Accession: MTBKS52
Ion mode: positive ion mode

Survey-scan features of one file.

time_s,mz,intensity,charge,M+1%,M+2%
903,112.965,5.1e0,-,-,-
904,606.615,2.9e1,-,-,-
904,552.568,2.7e1,-,-,-
904,560.542,2.4e1,-,-,-
904,674.660,1.3e1,-,-,-
904,577.577,1.2e1,-,-,-
904,481.467,8.1e0,-,-,-
904,114.019,2.8e1,-,-,-
904,117.967,2.4e1,-,-,-
904,624.640,2.1e1,-,-,-
904,313.914,2.0e1,-,-,-
904,664.681,1.6e1,-,-,-
904,246.892,1.6e1,-,-,-
904,511.503,1.4e1,-,-,-
904,686.641,1.3e1,-,-,-
904,665.660,6.1e0,-,-,-
905,146.982,1.8e1,-,-,-
905,105.961,1.1e1,-,-,-
905,668.616,9.1e0,-,-,-
905,286.920,2.5e1,-,-,-
905,183.971,2.1e1,-,-,-
905,660.649,1.7e1,-,-,-
905,621.618,1.5e1,-,-,-
905,483.481,1.1e1,-,-,-
905,111.637,9.1e0,-,-,-
905,112.971,8.9e0,-,-,-
906,608.605,3.4e1,-,-,-
906,630.617,1.8e1,-,-,-
906,102.513,1.5e1,-,-,-
906,224.997,1.5e1,-,-,-
906,565.542,1.0e1,-,-,-
906,186.001,1.0e1,-,-,-
906,637.323,9.1e0,-,-,-
906,141.963,4.2e1,-,-,-
906,604.595,2.1e1,-,-,-
906,158.973,1.0e1,-,-,-
906,703.695,7.1e0,-,-,-
906,638.315,6.1e0,-,-,-
907,137.971,2.2e1,-,-,-
907,643.605,7.1e0,-,-,-
907,636.654,2.1e1,-,-,-
907,537.537,1.6e1,-,-,-
907,167.989,1.4e1,-,-,-
907,649.666,1.4e1,-,-,-
907,178.998,1.1e1,-,-,-
908,548.530,2.7e1,-,-,-
908,241.897,2.2e1,-,-,-
908,113.969,2.2e1,-,-,-
908,514.547,1.8e1,-,-,-
908,102.133,1.8e1,-,-,-
908,154.978,1.5e1,-,-,-
908,547.515,1.3e1,-,-,-
908,541.574,1.0e1,-,-,-
908,165.998,4.1e1,-,-,-
908,566.574,3.7e1,-,-,-
908,624.648,2.0e1,-,-,-
908,616.585,1.6e1,-,-,-
908,112.123,9.1e0,-,-,-
909,494.484,2.3e1,-,-,-
909,662.660,2.0e1,-,-,-
909,117.962,2.0e1,-,-,-
909,715.205,2.0e1,-,-,-
909,182.200,1.8e1,-,-,-
909,568.615,1.7e1,-,-,-
909,113.523,1.2e1,-,-,-
909,676.716,1.1e1,-,-,-
909,158.996,8.3e0,-,-,-
909,161.985,6.1e0,-,-,-
909,561.540,1.3e1,-,-,-
909,696.653,8.1e0,-,-,-
910,534.505,2.8e1,-,-,-
910,520.495,2.6e1,-,-,-
910,480.467,1.9e1,-,-,-
910,225.002,1.4e1,-,-,-
910,702.686,1.3e1,-,-,-
910,136.027,1.2e1,-,-,-
910,620.633,2.9e1,-,-,-
910,618.611,2.6e1,-,-,-
910,313.918,2.1e1,-,-,-
910,137.968,1.4e1,-,-,-
911,510.515,3.1e1,-,-,-
911,102.510,1.3e1,-,-,-
911,633.611,1.1e1,-,-,-
911,131.536,9.1e0,-,-,-
911,110.023,3.4e1,-,-,-
911,114.019,2.7e1,-,-,-
911,494.475,2.6e1,-,-,-
911,560.534,2.4e1,-,-,-
911,256.918,2.3e1,-,-,-
911,494.830,1.9e1,-,-,-
911,484.499,1.9e1,-,-,-
911,111.285,1.0e1,-,-,-
912,602.574,2.2e1,-,-,-
912,600.556,2.1e1,-,-,-
912,603.578,1.6e1,-,-,-
912,631.609,1.4e1,-,-,-
912,167.995,1.4e1,-,-,-
912,507.278,1.4e1,-,-,-
912,684.630,1.1e1,-,-,-
912,691.684,9.1e0,-,-,-
